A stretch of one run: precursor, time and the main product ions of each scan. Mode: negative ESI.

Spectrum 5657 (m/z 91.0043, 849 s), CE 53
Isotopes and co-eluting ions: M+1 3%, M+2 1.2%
51.4667, 78.6 / 52.5318, 88.4 / 74.5269, 100.0 / 88.5617, 92.0

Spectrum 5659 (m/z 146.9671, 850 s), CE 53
61.9883, 100.0 / 87.9259, 13.7 / 89.0250, 16.0 / 102.9499, 13.1

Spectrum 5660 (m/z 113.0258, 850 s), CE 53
51.2096, 4.3 / 51.3144, 4.3 / 54.1272, 4.3 / 65.0781, 4.6 / 68.9958, 100.0 / 74.4367, 4.2 / 81.5277, 5.0

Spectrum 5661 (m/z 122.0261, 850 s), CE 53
61.9885, 90.7 / 70.0443, 78.7 / 82.1090, 71.2 / 88.8835, 81.5 / 122.0258, 100.0

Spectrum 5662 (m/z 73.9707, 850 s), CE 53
65.1367, 84.4 / 73.9708, 100.0

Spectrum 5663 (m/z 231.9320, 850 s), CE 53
52.5408, 53.1 / 54.2567, 58.2 / 99.9269, 100.0 / 131.2074, 62.9 / 147.3857, 74.1 / 148.8180, 73.3

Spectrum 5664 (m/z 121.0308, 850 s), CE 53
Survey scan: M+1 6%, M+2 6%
54.3152, 14.1 / 55.6766, 14.4 / 80.5771, 17.4 / 85.3719, 16.0 / 93.2016, 19.3 / 99.8053, 19.6 / 108.1532, 17.5 / 121.0308, 100.0

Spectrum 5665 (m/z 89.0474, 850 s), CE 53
71.0139, 100.0 / 72.9934, 17.2 / 87.0094, 69.8

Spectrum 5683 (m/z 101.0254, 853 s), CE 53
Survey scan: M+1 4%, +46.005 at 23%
56.6478, 35.2 / 58.6313, 32.3 / 59.0139, 43.6 / 59.8599, 36.4 / 73.0297, 100.0 / 83.2276, 46.3 / 90.6230, 39.7 / 90.7490, 44.3 / 92.3518, 37.9

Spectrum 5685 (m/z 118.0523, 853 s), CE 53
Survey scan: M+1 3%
50.1647, 36.5 / 51.6173, 32.4 / 58.0245, 35.5 / 65.4032, 40.2 / 74.0249, 100.0 / 78.1570, 37.0 / 80.2472, 41.4 / 106.1518, 48.6

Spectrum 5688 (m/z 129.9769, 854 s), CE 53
50.1109, 38.9 / 51.0354, 43.0 / 58.3046, 42.8 / 61.9882, 100.0 / 73.2689, 48.6 / 80.3804, 43.7 / 88.3828, 44.1

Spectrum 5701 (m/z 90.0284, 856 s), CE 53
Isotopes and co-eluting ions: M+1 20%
53.2463, 3.4 / 55.9581, 3.3 / 72.0173, 6.0 / 81.7097, 3.8 / 90.0284, 100.0

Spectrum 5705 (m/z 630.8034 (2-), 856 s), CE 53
165.4171, 100.0 / 189.3110, 90.5 / 200.4904, 99.2 / 205.7472, 89.5 / 244.2394, 89.0

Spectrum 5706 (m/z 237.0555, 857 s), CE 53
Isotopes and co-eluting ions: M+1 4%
56.1073, 67.0 / 59.7980, 65.6 / 60.9044, 75.6 / 85.6956, 82.6 / 95.2395, 71.2 / 98.5373, 81.7 / 100.0542, 79.7 / 112.6171, 76.9 / 113.5542, 75.8 / 128.4177, 68.8 / 142.3567, 87.2 / 145.0634, 100.0 / 222.3302, 85.6

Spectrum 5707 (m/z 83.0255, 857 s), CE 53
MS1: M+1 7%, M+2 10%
51.1128, 35.6 / 51.7037, 35.7 / 66.4461, 40.1 / 72.6654, 36.5 / 83.0256, 100.0

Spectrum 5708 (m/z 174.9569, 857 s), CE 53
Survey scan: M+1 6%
57.3510, 69.1 / 61.9881, 86.8 / 80.4887, 59.5 / 98.2239, 62.8 / 110.7591, 72.4 / 115.7399, 73.9 / 139.4818, 63.0 / 146.9625, 100.0 / 158.8554, 69.1

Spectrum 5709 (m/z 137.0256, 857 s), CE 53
72.9736, 37.5 / 93.0355, 100.0 / 102.1313, 37.5

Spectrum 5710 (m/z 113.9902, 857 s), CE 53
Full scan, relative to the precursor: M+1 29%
50.9289, 89.5 / 50.9546, 87.4 / 54.0341, 82.7 / 54.1695, 100.0

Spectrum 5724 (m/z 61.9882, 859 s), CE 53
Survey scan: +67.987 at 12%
61.9883, 100.0

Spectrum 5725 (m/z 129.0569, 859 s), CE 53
63.7055, 35.0 / 74.5007, 32.4 / 84.9436, 100.0 / 88.7537, 38.4 / 116.7611, 39.9

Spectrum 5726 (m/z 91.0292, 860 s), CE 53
54.3701, 21.5 / 56.5160, 21.9 / 67.1616, 24.9 / 70.7203, 24.2 / 83.4400, 24.5 / 91.0295, 100.0

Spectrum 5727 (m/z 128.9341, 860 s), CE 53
56.7827, 33.2 / 59.6664, 36.1 / 62.9897, 32.0 / 76.4498, 40.6 / 84.9438, 100.0

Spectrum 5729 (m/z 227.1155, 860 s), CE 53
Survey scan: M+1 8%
67.0301, 42.8 / 78.9520, 18.4 / 112.0532, 100.0 / 155.0679, 20.8

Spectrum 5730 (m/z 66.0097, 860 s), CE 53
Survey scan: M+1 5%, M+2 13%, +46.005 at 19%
53.2537, 6.2 / 58.1389, 7.0 / 66.0097, 100.0

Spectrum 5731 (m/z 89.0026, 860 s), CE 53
71.0139, 100.0 / 87.0094, 69.7

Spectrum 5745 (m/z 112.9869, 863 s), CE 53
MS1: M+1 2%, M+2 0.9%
68.9958, 100.0 / 79.8940, 3.6 / 97.8723, 4.1 / 112.9874, 5.6

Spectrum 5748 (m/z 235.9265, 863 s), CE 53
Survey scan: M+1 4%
51.6443, 69.2 / 53.1465, 83.4 / 56.6246, 76.4 / 92.2308, 93.2 / 98.9378, 80.3 / 142.2465, 93.2 / 208.4313, 100.0

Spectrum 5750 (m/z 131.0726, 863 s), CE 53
56.0420, 33.3 / 85.0664, 100.0 / 117.0518, 52.5 / 131.0731, 69.7

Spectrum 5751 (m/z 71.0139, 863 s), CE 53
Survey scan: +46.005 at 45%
54.1868, 41.2 / 71.0139, 100.0

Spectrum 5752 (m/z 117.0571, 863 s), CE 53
59.0138, 65.8 / 61.0742, 71.2 / 91.9744, 76.2 / 99.9267, 100.0 / 110.0696, 78.0

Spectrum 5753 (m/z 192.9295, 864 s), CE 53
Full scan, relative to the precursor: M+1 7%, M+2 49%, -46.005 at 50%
91.9767, 94.2 / 139.9912, 100.0 / 162.1301, 97.2 / 170.1052, 89.4

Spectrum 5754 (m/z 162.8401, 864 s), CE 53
54.5877, 88.4 / 55.7629, 90.6 / 57.6905, 75.0 / 130.3732, 84.2 / 162.8403, 100.0

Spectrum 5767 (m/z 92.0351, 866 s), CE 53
56.3195, 3.8 / 68.2908, 4.4 / 73.2440, 3.9 / 88.8828, 4.0 / 92.0353, 100.0

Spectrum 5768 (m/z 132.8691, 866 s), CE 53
58.9730, 5.5 / 71.0139, 8.4 / 115.0049, 9.9 / 132.8691, 100.0

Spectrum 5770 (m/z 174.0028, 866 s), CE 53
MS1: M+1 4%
61.9173, 3.4 / 61.9882, 100.0 / 65.0089, 3.1 / 89.0248, 3.8

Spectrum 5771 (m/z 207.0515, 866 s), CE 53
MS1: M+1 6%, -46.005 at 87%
52.0552, 100.0 / 53.4179, 85.9 / 60.3488, 93.1 / 61.3996, 78.1 / 84.0693, 96.2 / 92.6692, 89.6 / 100.8736, 90.9 / 130.7129, 85.0

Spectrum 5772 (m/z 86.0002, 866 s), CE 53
53.7720, 27.9 / 58.4368, 31.0 / 69.7501, 30.0 / 69.8185, 29.7 / 72.7824, 38.5 / 86.0002, 100.0

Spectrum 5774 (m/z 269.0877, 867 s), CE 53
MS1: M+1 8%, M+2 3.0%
64.0370, 58.6 / 77.0726, 59.0 / 89.0250, 100.0 / 152.1909, 61.2

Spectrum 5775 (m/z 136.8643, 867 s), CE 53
80.8998, 21.2 / 93.0354, 89.1 / 111.0109, 28.1 / 136.8640, 100.0

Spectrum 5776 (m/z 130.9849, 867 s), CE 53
74.9939, 89.2 / 85.0665, 95.5 / 90.0476, 52.0 / 102.9899, 100.0

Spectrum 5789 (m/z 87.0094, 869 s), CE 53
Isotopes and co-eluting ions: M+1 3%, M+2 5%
54.2101, 18.6 / 59.0137, 24.3 / 59.2229, 21.2 / 61.6101, 26.4 / 79.9798, 25.9 / 87.0093, 100.0

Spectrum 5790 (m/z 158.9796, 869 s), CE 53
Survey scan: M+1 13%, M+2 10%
52.2584, 5.3 / 55.9987, 6.6 / 63.6977, 5.6 / 64.4438, 6.7 / 102.9900, 100.0 / 126.4329, 6.8 / 127.6740, 6.1 / 130.9848, 75.9

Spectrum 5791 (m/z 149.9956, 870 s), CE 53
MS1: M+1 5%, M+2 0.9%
54.2642, 72.4 / 54.6415, 66.5 / 59.6059, 69.1 / 65.0710, 82.8 / 104.7117, 89.0 / 106.0063, 87.4 / 106.3070, 100.0 / 110.1150, 95.9

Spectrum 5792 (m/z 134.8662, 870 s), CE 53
72.9932, 5.7 / 75.0091, 17.2 / 134.8668, 100.0

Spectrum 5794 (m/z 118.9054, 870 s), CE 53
54.0816, 86.8 / 56.4405, 100.0 / 60.0344, 93.4 / 63.3663, 87.2 / 69.1446, 97.4

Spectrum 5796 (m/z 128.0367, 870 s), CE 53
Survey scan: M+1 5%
57.0305, 39.8 / 69.9404, 41.4 / 99.0477, 61.4 / 128.0367, 100.0

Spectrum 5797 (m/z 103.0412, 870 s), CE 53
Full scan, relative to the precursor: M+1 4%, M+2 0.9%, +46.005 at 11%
51.2071, 78.6 / 52.7705, 74.2 / 61.1595, 72.9 / 62.1140, 69.3 / 64.3036, 80.1 / 65.7630, 72.8 / 72.0093, 100.0 / 74.0250, 95.7 / 90.6167, 86.1 / 92.5642, 80.9

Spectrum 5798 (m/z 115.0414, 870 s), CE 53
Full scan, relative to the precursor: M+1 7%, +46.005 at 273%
52.7077, 75.3 / 75.1207, 100.0 / 96.0001, 85.5 / 100.3025, 76.2

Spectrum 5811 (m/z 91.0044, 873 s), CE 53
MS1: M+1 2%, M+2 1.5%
71.5654, 87.4 / 73.6858, 100.0

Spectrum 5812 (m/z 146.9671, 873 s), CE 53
61.9883, 100.0 / 63.0742, 4.4 / 87.9260, 7.3 / 89.0252, 6.8 / 91.9759, 4.6 / 102.9498, 8.0

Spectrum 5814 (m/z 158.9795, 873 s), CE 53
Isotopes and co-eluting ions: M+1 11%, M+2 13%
59.0138, 60.4 / 73.0298, 92.0 / 104.9876, 100.0 / 132.9828, 61.6

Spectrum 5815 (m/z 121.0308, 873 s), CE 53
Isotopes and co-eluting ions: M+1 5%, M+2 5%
77.7570, 10.6 / 80.7143, 13.4 / 89.4811, 11.4 / 97.7495, 14.6 / 121.0310, 100.0

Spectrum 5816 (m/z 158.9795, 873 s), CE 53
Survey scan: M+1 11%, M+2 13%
52.0461, 46.1 / 56.8127, 55.0 / 68.5926, 45.3 / 92.2500, 51.9 / 103.9907, 100.0 / 104.4372, 49.7 / 131.9862, 87.4

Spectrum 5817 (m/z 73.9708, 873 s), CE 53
60.7232, 72.8 / 73.9709, 100.0

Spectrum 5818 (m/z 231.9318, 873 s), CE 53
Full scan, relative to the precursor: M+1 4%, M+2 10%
57.0243, 77.7 / 109.9886, 89.6 / 171.0748, 92.7 / 185.0474, 100.0 / 190.1918, 87.2

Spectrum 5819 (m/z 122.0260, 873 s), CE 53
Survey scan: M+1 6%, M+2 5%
55.6423, 55.6 / 61.9883, 100.0 / 94.0305, 98.4 / 122.0261, 64.6

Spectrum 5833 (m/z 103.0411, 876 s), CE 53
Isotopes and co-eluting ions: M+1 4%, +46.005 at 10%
57.0344, 47.6 / 59.0137, 100.0 / 73.0298, 46.0 / 74.9940, 33.5 / 103.0413, 96.2

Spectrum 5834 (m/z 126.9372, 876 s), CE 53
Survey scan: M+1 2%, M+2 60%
51.0732, 14.5 / 55.3302, 12.8 / 82.9467, 100.0 / 93.4757, 16.7 / 97.0742, 15.5

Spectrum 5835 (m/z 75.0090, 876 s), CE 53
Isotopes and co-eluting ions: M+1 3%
54.6155, 5.9 / 75.0091, 100.0

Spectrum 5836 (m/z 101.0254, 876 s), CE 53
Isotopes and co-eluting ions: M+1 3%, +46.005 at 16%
52.0401, 57.1 / 58.0425, 51.2 / 59.0138, 92.3 / 67.0153, 54.2 / 73.0297, 92.0 / 101.0261, 100.0

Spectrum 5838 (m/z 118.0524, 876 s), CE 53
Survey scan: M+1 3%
50.9906, 59.0 / 51.6968, 61.5 / 54.1992, 62.6 / 59.1754, 58.2 / 59.5211, 73.1 / 74.0251, 100.0 / 77.3064, 73.6 / 91.7238, 84.3

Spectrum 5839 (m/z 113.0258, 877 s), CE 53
66.4084, 3.5 / 68.9958, 100.0 / 75.3929, 3.8 / 84.1265, 3.5 / 85.0303, 5.3 / 102.5269, 4.1

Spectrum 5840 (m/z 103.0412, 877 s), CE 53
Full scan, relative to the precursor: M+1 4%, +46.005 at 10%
59.0135, 100.0 / 71.2717, 85.2 / 77.0547, 96.0

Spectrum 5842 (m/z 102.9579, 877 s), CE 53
57.0345, 38.8 / 59.0138, 100.0 / 73.0298, 60.3

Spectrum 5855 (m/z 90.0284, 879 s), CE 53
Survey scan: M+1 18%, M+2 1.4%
52.5473, 3.3 / 56.1137, 4.3 / 62.8078, 3.8 / 81.9127, 3.5 / 90.0284, 100.0

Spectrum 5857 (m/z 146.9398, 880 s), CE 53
61.9883, 100.0 / 87.9261, 13.4 / 89.0251, 9.6 / 102.9501, 7.2 / 123.9480, 6.5 / 135.8617, 5.1

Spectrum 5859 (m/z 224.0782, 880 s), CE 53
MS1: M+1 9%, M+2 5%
55.4538, 70.8 / 74.2636, 93.3 / 78.7821, 80.4 / 91.0198, 100.0 / 213.2792, 93.9

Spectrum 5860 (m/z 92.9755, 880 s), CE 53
54.4633, 96.2 / 69.8512, 100.0

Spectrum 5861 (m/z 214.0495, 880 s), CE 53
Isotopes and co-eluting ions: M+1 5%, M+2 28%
56.9156, 65.1 / 71.9383, 83.3 / 72.9319, 79.2 / 113.9017, 100.0 / 153.0222, 86.7

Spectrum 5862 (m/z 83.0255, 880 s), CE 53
61.5181, 51.4 / 79.8647, 44.3 / 80.8867, 39.6 / 83.0257, 100.0

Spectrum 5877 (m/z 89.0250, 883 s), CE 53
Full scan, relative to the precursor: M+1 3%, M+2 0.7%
71.0139, 3.0 / 87.0095, 1.9 / 89.0252, 100.0

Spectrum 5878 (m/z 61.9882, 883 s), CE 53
61.9883, 100.0

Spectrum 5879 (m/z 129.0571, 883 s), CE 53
64.3488, 63.9 / 65.1055, 75.7 / 69.7384, 64.4 / 74.4532, 62.0 / 80.7319, 69.6 / 84.9438, 100.0 / 102.3461, 68.6

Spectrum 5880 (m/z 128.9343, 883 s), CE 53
53.3277, 39.6 / 59.5924, 35.6 / 62.5036, 41.5 / 70.7263, 40.0 / 70.7347, 37.2 / 72.6151, 38.5 / 74.1580, 38.2 / 82.1115, 46.2 / 84.9438, 100.0

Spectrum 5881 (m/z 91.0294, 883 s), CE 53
59.4656, 28.6 / 68.4345, 24.9 / 71.6091, 27.5 / 91.0296, 100.0

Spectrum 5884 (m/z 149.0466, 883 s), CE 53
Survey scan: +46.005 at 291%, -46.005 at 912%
70.3842, 52.0 / 74.8225, 51.8 / 77.5252, 54.9 / 80.6162, 54.1 / 89.0251, 100.0 / 115.0077, 65.7

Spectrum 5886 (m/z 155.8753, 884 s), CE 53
51.3251, 13.0 / 53.2471, 13.7 / 57.9756, 100.0 / 73.7521, 16.2 / 91.8061, 17.5 / 105.0831, 19.1 / 155.8756, 28.6

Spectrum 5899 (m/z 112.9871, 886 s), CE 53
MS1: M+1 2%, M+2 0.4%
68.9958, 100.0 / 74.4466, 4.0 / 98.5947, 4.8 / 110.5168, 3.7

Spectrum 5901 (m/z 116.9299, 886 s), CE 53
93.0364, 20.7 / 99.9267, 100.0 / 112.9401, 20.7 / 116.9299, 64.1

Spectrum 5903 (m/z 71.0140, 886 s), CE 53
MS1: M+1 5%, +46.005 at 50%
58.1006, 36.1 / 71.0139, 100.0

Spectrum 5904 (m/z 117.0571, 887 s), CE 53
50.0765, 34.8 / 73.0294, 37.5 / 91.9739, 39.4 / 99.9267, 100.0

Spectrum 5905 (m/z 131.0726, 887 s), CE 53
59.4091, 12.1 / 67.4256, 12.3 / 67.6689, 12.5 / 74.9941, 45.8 / 76.6240, 14.9 / 82.4648, 13.9 / 84.5579, 14.5 / 85.0664, 29.2 / 87.7573, 13.8 / 91.6083, 15.1 / 95.5291, 14.1 / 97.4583, 12.9 / 102.9901, 100.0 / 123.4397, 14.6

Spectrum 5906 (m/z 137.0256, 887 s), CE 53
93.0356, 100.0 / 131.9241, 19.6 / 137.0255, 20.4

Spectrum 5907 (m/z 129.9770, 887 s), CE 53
60.1108, 43.5 / 61.9882, 100.0 / 64.3081, 44.1 / 95.7119, 59.2 / 118.9986, 49.7

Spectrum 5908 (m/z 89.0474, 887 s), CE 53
71.0139, 100.0 / 87.0095, 62.9

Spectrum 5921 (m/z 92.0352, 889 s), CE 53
74.9468, 4.8 / 92.0353, 100.0

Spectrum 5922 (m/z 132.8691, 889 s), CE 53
54.8026, 6.2 / 73.0067, 6.2 / 80.4901, 5.9 / 107.6786, 8.1 / 121.3238, 7.1 / 132.8692, 100.0

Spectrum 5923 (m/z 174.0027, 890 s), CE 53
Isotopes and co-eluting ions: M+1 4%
55.9863, 3.5 / 61.9882, 100.0 / 64.8861, 3.5 / 107.0755, 3.6

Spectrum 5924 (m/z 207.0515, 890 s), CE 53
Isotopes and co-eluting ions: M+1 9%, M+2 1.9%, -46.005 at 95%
53.7669, 69.6 / 63.5769, 85.7 / 73.5141, 77.7 / 75.2920, 83.1 / 202.1590, 100.0

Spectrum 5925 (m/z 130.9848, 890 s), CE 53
61.1336, 18.5 / 65.3547, 16.7 / 66.7936, 16.2 / 74.9941, 46.9 / 85.0664, 28.7 / 102.9900, 100.0

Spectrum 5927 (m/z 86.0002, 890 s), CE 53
57.6990, 23.5 / 64.5031, 26.0 / 79.0347, 26.3 / 86.0002, 100.0

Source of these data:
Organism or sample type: Rattus norvegicus
Acquired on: Thermo Q Exactive Orbitrap
This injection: material: serum; treatment: fluoxetine; dose: 15 mg/kg/day; health: control (group housed); time: 3 weeks treatment; group: Control
Title: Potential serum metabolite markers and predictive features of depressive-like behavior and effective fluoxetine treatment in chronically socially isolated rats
